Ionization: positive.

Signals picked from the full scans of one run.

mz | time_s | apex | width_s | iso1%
550.539 | 854 | 4.4e0 | 8 | -
539.202 | 855 | 1.7e1 | 6 | -
480.460 | 855 | 7.1e0 | 4 | -
124.965 | 855 | 5.1e0 | 4 | -
195.996 | 855 | 4.1e0 | 5 | -
311.262 | 855 | 2.0e1 | 5 | -
245.891 | 855 | 1.9e1 | 4 | -
101.013 | 855 | 1.1e1 | 7 | -
114.019 | 855 | 1.1e1 | 8 | -
286.908 | 855 | 9.1e0 | 3 | -
117.966 | 856 | 7.1e0 | 4 | -
408.372 | 856 | 5.1e0 | 3 | -
160.985 | 856 | 3.0e0 | 6 | -
443.334 | 857 | 1.2e1 | 4 | -
137.964 | 857 | 1.0e1 | 11 | -
174.969 | 857 | 4.1e0 | 4 | -
100.011 | 858 | 2.4e1 | 6 | -
101.074 | 858 | 1.7e1 | 6 | -
715.195 | 858 | 7.1e0 | 5 | -
128.957 | 858 | 6.1e0 | 4 | -
223.991 | 858 | 3.0e1 | 10 | -
101.509 | 858 | 1.2e1 | 18 | -
494.472 | 858 | 8.1e0 | 4 | -
575.415 | 858 | 8.1e0 | 6 | -
570.475 | 859 | 1.1e1 | 5 | -
153.961 | 859 | 8.6e0 | 5 | -
160.985 | 860 | 3.0e0 | 6 | -
790.596 | 861 | 6.1e0 | 4 | -
113.967 | 862 | 1.4e1 | 7 | -
154.970 | 862 | 1.0e1 | 4 | -
664.687 | 862 | 5.2e0 | 5 | -
568.596 | 862 | 3.0e0 | 4 | -
100.958 | 863 | 7.1e0 | 6 | -
354.934 | 863 | 5.1e0 | 3 | -
443.334 | 863 | 1.5e1 | 7 | -
117.955 | 863 | 8.0e0 | 5 | -
141.958 | 864 | 2.3e1 | 4 | -
751.550 | 864 | 8.1e0 | 3 | -
128.950 | 864 | 7.1e0 | 3 | -
482.388 | 865 | 5.1e0 | 4 | -
245.887 | 865 | 3.0e1 | 4 | -
408.381 | 865 | 8.1e0 | 4 | -
574.548 | 865 | 5.1e0 | 5 | -
100.013 | 866 | 2.4e1 | 16 | -
144.986 | 866 | 1.5e1 | 3 | -
256.918 | 866 | 1.2e1 | 8 | -
524.508 | 866 | 8.1e0 | 5 | -
114.018 | 866 | 1.3e1 | 4 | -
508.493 | 866 | 7.1e0 | 3 | -
483.281 | 866 | 7.1e0 | 8 | -
313.282 | 867 | 2.0e1 | 8 | -
355.292 | 867 | 1.1e1 | 3 | -
505.246 | 867 | 9.1e0 | 6 | -
606.593 | 867 | 8.1e0 | 4 | -
504.464 | 867 | 6.1e0 | 2 | -
620.625 | 867 | 8.1e0 | 4 | -
128.960 | 867 | 7.5e0 | 4 | -
493.470 | 868 | 5.1e0 | 6 | -
634.661 | 869 | 5.1e0 | 4 | -
142.994 | 870 | 2.2e1 | 14 | -
101.513 | 870 | 9.1e0 | 2 | -
295.893 | 870 | 7.1e0 | 5 | -
538.545 | 870 | 8.1e0 | 6 | -
109.516 | 870 | 5.1e0 | 4 | -
223.999 | 871 | 2.9e1 | 9 | -
291.885 | 871 | 1.1e1 | 4 | -
286.906 | 871 | 1.5e1 | 5 | -
111.976 | 871 | 7.1e0 | 4 | -
492.448 | 872 | 1.1e1 | 3 | -
102.133 | 872 | 9.1e0 | 6 | -
137.977 | 872 | 8.1e0 | 7 | -
518.458 | 872 | 7.1e0 | 6 | -
178.997 | 872 | 5.1e0 | 5 | -
338.344 | 872 | 1.3e1 | 7 | -
101.007 | 872 | 1.1e1 | 5 | -
541.198 | 872 | 1.1e1 | 2 | -
245.883 | 873 | 3.3e1 | 8 | -
165.992 | 873 | 2.0e1 | 6 | -
101.013 | 873 | 1.2e1 | 7 | -
100.952 | 873 | 5.4e0 | 5 | -
153.963 | 873 | 5.3e0 | 4 | -
554.575 | 873 | 8.1e0 | 4 | -
103.958 | 873 | 3.0e0 | 7 | -
182.186 | 874 | 6.1e0 | 4 | -
147.948 | 874 | 4.8e0 | 4 | -
505.261 | 874 | 1.5e1 | 5 | -
448.263 | 874 | 1.1e1 | 4 | -
536.519 | 874 | 8.1e0 | 10 | -
138.977 | 875 | 1.1e1 | 5 | -
223.995 | 875 | 2.7e1 | 4 | -
142.989 | 875 | 1.9e1 | 9 | -
257.265 | 875 | 6.1e0 | 4 | -
466.261 | 876 | 1.0e1 | 4 | -
508.477 | 876 | 7.1e0 | 5 | -
144.983 | 876 | 2.2e1 | 6 | -
103.958 | 876 | 3.0e0 | 7 | -
256.267 | 877 | 3.0e1 | 6 | -
115.966 | 877 | 2.7e1 | 14 | -
604.574 | 877 | 7.1e0 | 6 | -
187.990 | 877 | 4.1e0 | 4 | -
284.913 | 877 | 2.9e1 | 3 | -
422.399 | 877 | 7.1e0 | 3 | -
149.021 | 877 | 5.4e0 | 7 | -
256.271 | 878 | 2.6e1 | 5 | -
578.551 | 878 | 9.1e0 | 3 | -
128.955 | 878 | 8.1e0 | 5 | -
780.254 | 878 | 7.1e0 | 3 | -
102.129 | 879 | 1.2e1 | 21 | -
454.447 | 879 | 7.1e0 | 4 | -
631.598 | 879 | 4.1e0 | 7 | -
654.346 | 879 | 2.3e1 | 4 | -
113.018 | 880 | 3.4e1 | 13 | -
465.273 | 880 | 3.0e1 | 5 | -
311.263 | 880 | 1.3e1 | 5 | -
715.203 | 880 | 8.7e0 | 4 | -
541.204 | 880 | 9.1e0 | 4 | -
481.446 | 881 | 6.1e0 | 5 | -
582.592 | 881 | 6.1e0 | 3 | -
413.262 | 881 | 3.0e0 | 4 | -
567.546 | 881 | 7.1e0 | 4 | -
580.573 | 882 | 1.5e1 | 5 | -
399.321 | 882 | 6.1e0 | 4 | -
580.601 | 882 | 8.2e0 | 7 | -
597.629 | 882 | 3.0e0 | 5 | -
270.094 | 883 | 8.1e0 | 6 | -
716.223 | 883 | 6.1e0 | 5 | -
279.166 | 884 | 4.1e0 | 5 | -
447.256 | 884 | 3.0e1 | 7 | -
165.990 | 884 | 2.0e1 | 5 | -
245.884 | 885 | 3.4e1 | 13 | -
610.628 | 885 | 9.8e0 | 3 | -
648.641 | 885 | 7.1e0 | 6 | -
678.691 | 885 | 5.5e0 | 4 | -
660.625 | 885 | 5.1e0 | 6 | -
101.014 | 886 | 1.2e1 | 4 | -
101.967 | 886 | 6.1e0 | 5 | -
524.517 | 886 | 1.2e1 | 4 | -
182.194 | 886 | 9.1e0 | 6 | -
619.630 | 886 | 5.4e0 | 4 | -
465.267 | 887 | 3.0e1 | 3 | -
582.598 | 887 | 1.3e1 | 5 | -
125.971 | 887 | 6.1e0 | 6 | -
109.515 | 887 | 4.1e0 | 8 | -
552.560 | 887 | 1.9e1 | 2 | -
618.587 | 887 | 1.1e1 | 6 | -
285.924 | 888 | 9.1e0 | 6 | -
634.604 | 888 | 8.1e0 | 5 | -
142.994 | 888 | 2.4e1 | 4 | -
101.010 | 888 | 1.7e1 | 3 | -
114.017 | 889 | 1.2e1 | 4 | -
686.588 | 889 | 1.0e1 | 5 | -
622.646 | 889 | 1.0e1 | 4 | -
621.640 | 889 | 8.1e0 | 3 | -
574.523 | 890 | 1.3e1 | 5 | -
183.960 | 890 | 1.0e1 | 4 | -
185.994 | 890 | 1.0e1 | 4 | -
283.291 | 890 | 9.1e0 | 3 | -
113.966 | 890 | 9.1e0 | 4 | -
520.485 | 891 | 1.6e1 | 5 | -
533.482 | 891 | 6.1e0 | 5 | -
113.519 | 891 | 7.1e0 | 6 | -
311.273 | 892 | 9.1e0 | 2 | -
562.536 | 892 | 1.3e1 | 6 | -
596.610 | 892 | 1.2e1 | 5 | -
304.910 | 892 | 5.1e0 | 3 | -
622.620 | 893 | 1.5e1 | 2 | -
546.512 | 893 | 1.0e1 | 4 | -
447.259 | 893 | 2.8e1 | 4 | -
493.454 | 893 | 4.1e0 | 4 | -
244.893 | 894 | 1.6e1 | 6 | -
576.547 | 894 | 1.5e1 | 3 | -
125.967 | 894 | 8.1e0 | 3 | -
352.183 | 894 | 4.5e0 | 4 | -
144.985 | 894 | 2.7e1 | 5 | -
453.794 | 894 | 1.8e1 | 8 | -
466.462 | 894 | 6.1e0 | 4 | -
153.968 | 894 | 3.0e0 | 4 | -
215.895 | 896 | 9.1e0 | 9 | -
498.516 | 896 | 1.3e1 | 4 | -
188.989 | 896 | 9.1e0 | 5 | -
553.555 | 896 | 6.1e0 | 3 | -
145.959 | 897 | 3.3e1 | 11 | -
146.984 | 897 | 1.8e1 | 5 | -
566.564 | 897 | 1.6e1 | 9 | -
520.478 | 897 | 1.4e1 | 4 | -
185.992 | 897 | 1.3e1 | 4 | -
109.521 | 897 | 8.1e0 | 6 | -
482.482 | 898 | 1.3e1 | 6 | -
506.464 | 898 | 1.0e1 | 5 | -
522.513 | 898 | 1.7e1 | 7 | -
494.465 | 898 | 1.3e1 | 4 | -
287.914 | 898 | 1.0e1 | 5 | -
533.490 | 898 | 6.8e0 | 5 | -
580.597 | 899 | 1.8e1 | 5 | -
453.776 | 899 | 1.6e1 | 5 | -
537.521 | 899 | 1.3e1 | 8 | -
534.511 | 899 | 2.1e1 | 6 | -
507.285 | 899 | 1.4e1 | 6 | -
594.631 | 900 | 1.3e1 | 5 | -
521.491 | 901 | 1.1e1 | 4 | -
125.975 | 901 | 1.0e1 | 6 | -
114.016 | 902 | 2.3e1 | 11 | -
580.597 | 902 | 1.8e1 | 5 | -
113.968 | 902 | 1.6e1 | 5 | -
504.469 | 902 | 1.0e1 | 3 | -
572.521 | 902 | 1.0e1 | 3 | -
492.464 | 902 | 9.1e0 | 4 | -
484.489 | 902 | 9.1e0 | 5 | -
102.509 | 902 | 7.1e0 | 3 | -
113.518 | 903 | 1.4e1 | 9 | -
102.127 | 903 | 1.3e1 | 6 | -
604.585 | 903 | 1.4e1 | 5 | -
185.990 | 903 | 1.3e1 | 5 | -
103.964 | 903 | 1.1e1 | 6 | -
138.979 | 904 | 2.8e1 | 17 | -
146.982 | 904 | 2.1e1 | 4 | -
608.602 | 904 | 2.3e1 | 5 | -
576.556 | 904 | 1.4e1 | 8 | -
354.940 | 904 | 7.1e0 | 4 | -
688.665 | 904 | 6.1e0 | 6 | -
634.635 | 905 | 2.5e1 | 3 | -
606.605 | 905 | 2.1e1 | 5 | -
156.990 | 905 | 1.4e1 | 9 | -
117.964 | 905 | 2.3e1 | 18 | -
498.505 | 905 | 2.0e1 | 7 | -
188.982 | 905 | 1.3e1 | 7 | -
552.547 | 906 | 2.1e1 | 6 | -
554.563 | 906 | 1.8e1 | 6 | -
512.516 | 906 | 1.6e1 | 6 | -
413.326 | 906 | 1.3e1 | 6 | -
524.519 | 906 | 2.2e1 | 6 | -
558.514 | 906 | 8.1e0 | 4 | -
513.501 | 907 | 5.1e0 | 4 | -
146.985 | 907 | 2.9e1 | 9 | -
536.517 | 907 | 2.8e1 | 10 | -
548.534 | 907 | 2.1e1 | 2 | -
112.273 | 907 | 1.0e1 | 7 | -
525.529 | 908 | 9.1e0 | 5 | -
494.816 | 908 | 2.3e1 | 7 | -
594.592 | 908 | 1.9e1 | 4 | -
660.614 | 908 | 1.6e1 | 3 | -
565.569 | 908 | 1.1e1 | 7 | -
470.471 | 908 | 9.1e0 | 4 | -
149.026 | 908 | 7.1e0 | 3 | -
109.516 | 908 | 7.1e0 | 4 | -
524.498 | 909 | 2.3e1 | 4 | -
608.610 | 909 | 1.9e1 | 5 | -
100.958 | 909 | 1.7e1 | 5 | -
715.193 | 909 | 1.1e1 | 8 | -
668.616 | 909 | 9.1e0 | 5 | -
142.993 | 909 | 3.5e1 | 26 | -
286.915 | 909 | 2.9e1 | 5 | -
606.593 | 909 | 1.9e1 | 4 | -
608.623 | 909 | 1.9e1 | 5 | -
182.198 | 909 | 1.5e1 | 4 | -
224.996 | 909 | 1.4e1 | 4 | -
520.506 | 910 | 2.2e1 | 5 | -
313.916 | 910 | 2.4e1 | 7 | -
562.535 | 910 | 1.7e1 | 2 | -
102.094 | 910 | 1.1e1 | 5 | -
453.791 | 911 | 2.5e1 | 10 | -
636.641 | 911 | 2.5e1 | 12 | -
650.667 | 911 | 1.4e1 | 6 | -
523.514 | 911 | 1.4e1 | 6 | -
215.896 | 911 | 1.0e1 | 5 | -
111.279 | 911 | 9.1e0 | 6 | -
510.510 | 912 | 3.3e1 | 5 | 49
534.498 | 912 | 2.6e1 | 3 | -
512.541 | 912 | 2.0e1 | 4 | -
592.595 | 912 | 2.0e1 | 8 | -
154.971 | 912 | 1.6e1 | 6 | -
258.914 | 912 | 1.6e1 | 4 | -
302.898 | 912 | 1.5e1 | 5 | -
530.474 | 912 | 8.1e0 | 3 | -
114.018 | 912 | 2.7e1 | 28 | -
538.545 | 912 | 2.3e1 | 4 | -
102.132 | 912 | 1.6e1 | 9 | -
102.509 | 912 | 1.2e1 | 5 | -
124.969 | 912 | 1.1e1 | 2 | -
354.941 | 912 | 9.1e0 | 4 | -
637.311 | 912 | 7.1e0 | 6 | -
187.989 | 912 | 6.9e0 | 6 | -
522.499 | 913 | 2.4e1 | 3 | 42
167.991 | 913 | 1.9e1 | 9 | -
313.272 | 913 | 1.1e1 | 4 | -
137.968 | 913 | 1.8e1 | 8 | -
496.485 | 913 | 1.6e1 | 5 | -
508.497 | 914 | 2.4e1 | 3 | -
566.567 | 914 | 2.1e1 | 4 | -
512.832 | 914 | 5.1e0 | 4 | -
100.963 | 914 | 1.8e1 | 7 | -
588.551 | 914 | 1.7e1 | 4 | -
589.549 | 914 | 1.3e1 | 5 | -
524.524 | 915 | 3.0e1 | 5 | -
117.962 | 915 | 2.4e1 | 7 | -
553.545 | 915 | 1.8e1 | 6 | -
578.563 | 915 | 2.0e1 | 3 | -
113.968 | 915 | 1.8e1 | 8 | -
618.590 | 916 | 1.7e1 | 8 | -
460.765 | 916 | 7.1e0 | 3 | -
602.560 | 916 | 1.6e1 | 4 | -
607.611 | 916 | 1.1e1 | 4 | -
615.570 | 916 | 4.1e0 | 4 | -
256.918 | 917 | 2.6e1 | 8 | -
684.640 | 917 | 1.3e1 | 3 | -
507.470 | 917 | 8.1e0 | 6 | -
110.964 | 917 | 8.1e0 | 4 | -
453.796 | 917 | 2.9e1 | 10 | -
546.500 | 917 | 1.6e1 | 3 | -
111.281 | 917 | 1.0e1 | 9 | -
659.657 | 917 | 9.1e0 | 4 | -
141.959 | 918 | 3.2e1 | 7 | -
510.500 | 918 | 2.3e1 | 9 | -
507.274 | 918 | 1.1e1 | 8 | -
125.969 | 918 | 9.7e0 | 4 | -
510.510 | 918 | 2.8e1 | 9 | -
564.557 | 918 | 2.4e1 | 4 | -
156.994 | 918 | 1.9e1 | 3 | -
628.588 | 918 | 1.0e1 | 6 | -
534.509 | 919 | 2.2e1 | 9 | -
575.551 | 919 | 1.4e1 | 5 | -
581.594 | 919 | 1.3e1 | 4 | -
538.535 | 919 | 3.4e1 | 6 | -
158.962 | 919 | 1.8e1 | 10 | -
539.521 | 919 | 1.3e1 | 6 | -
563.529 | 919 | 1.2e1 | 3 | -
504.460 | 919 | 7.1e0 | 4 | -
102.009 | 919 | 6.1e0 | 4 | -
146.979 | 920 | 2.4e1 | 5 | -
604.578 | 920 | 1.9e1 | 4 | -
102.510 | 920 | 1.0e1 | 5 | -
514.544 | 920 | 9.1e0 | 5 | -
598.657 | 920 | 6.6e0 | 5 | -
548.515 | 920 | 2.9e1 | 4 | -
620.622 | 920 | 2.7e1 | 6 | -
286.914 | 920 | 2.5e1 | 8 | -
560.518 | 920 | 2.4e1 | 6 | -
117.966 | 921 | 2.3e1 | 4 | -
590.574 | 921 | 1.9e1 | 4 | -
454.804 | 921 | 1.4e1 | 6 | -
109.521 | 921 | 1.0e1 | 7 | -
145.957 | 921 | 3.2e1 | 5 | -
522.508 | 921 | 2.9e1 | 9 | -
112.122 | 921 | 8.4e0 | 6 | -
594.613 | 922 | 2.8e1 | 4 | -
102.129 | 922 | 2.3e1 | 4 | -
672.648 | 922 | 1.5e1 | 8 | -
584.616 | 922 | 1.1e1 | 4 | -
113.516 | 922 | 1.0e1 | 6 | -
495.476 | 922 | 9.1e0 | 5 | -
105.954 | 922 | 7.1e0 | 6 | -
137.967 | 923 | 1.8e1 | 5 | -
676.677 | 923 | 1.6e1 | 3 | -
506.474 | 923 | 1.5e1 | 10 | -
583.601 | 923 | 1.1e1 | 3 | -
588.543 | 923 | 2.8e1 | 4 | -
610.640 | 923 | 2.1e1 | 5 | -
256.911 | 923 | 1.8e1 | 4 | -
561.515 | 923 | 1.3e1 | 3 | -
498.511 | 923 | 1.2e1 | 5 | -
247.878 | 923 | 7.8e0 | 3 | -
338.345 | 924 | 3.3e1 | 3 | -
590.565 | 924 | 2.3e1 | 4 | -
636.646 | 924 | 2.1e1 | 4 | -
535.487 | 924 | 1.6e1 | 7 | -
619.623 | 924 | 1.2e1 | 5 | -
562.534 | 924 | 3.1e1 | 6 | -
552.560 | 924 | 3.1e1 | 3 | -
522.500 | 924 | 2.9e1 | 12 | -
286.908 | 924 | 2.9e1 | 4 | -
580.592 | 924 | 2.6e1 | 4 | -
620.617 | 924 | 2.5e1 | 3 | -
554.583 | 924 | 2.3e1 | 4 | -
560.519 | 924 | 1.9e1 | 4 | -
524.532 | 925 | 3.0e1 | 5 | -
602.554 | 925 | 1.8e1 | 6 | -
482.477 | 925 | 1.8e1 | 5 | -
498.496 | 925 | 1.4e1 | 6 | -
138.981 | 925 | 2.9e1 | 11 | -
520.482 | 925 | 2.0e1 | 5 | -
113.972 | 925 | 1.8e1 | 3 | -
313.273 | 925 | 1.0e1 | 5 | -
136.023 | 925 | 1.0e1 | 4 | -
102.505 | 925 | 9.1e0 | 14 | -
256.919 | 926 | 2.1e1 | 3 | -
644.620 | 926 | 1.8e1 | 4 | -
621.613 | 926 | 1.4e1 | 5 | -
652.710 | 926 | 1.3e1 | 5 | -
304.900 | 926 | 1.1e1 | 3 | -
215.892 | 926 | 8.1e0 | 3 | -
580.571 | 926 | 3.0e1 | 4 | -
103.958 | 926 | 1.8e1 | 8 | -
624.625 | 926 | 1.8e1 | 3 | -
100.960 | 926 | 1.5e1 | 5 | -
617.588 | 926 | 1.5e1 | 5 | -
149.017 | 926 | 9.1e0 | 4 | -
540.559 | 927 | 2.7e1 | 7 | -
596.622 | 927 | 2.4e1 | 6 | -
646.639 | 927 | 2.0e1 | 7 | -
563.533 | 927 | 1.8e1 | 4 | -
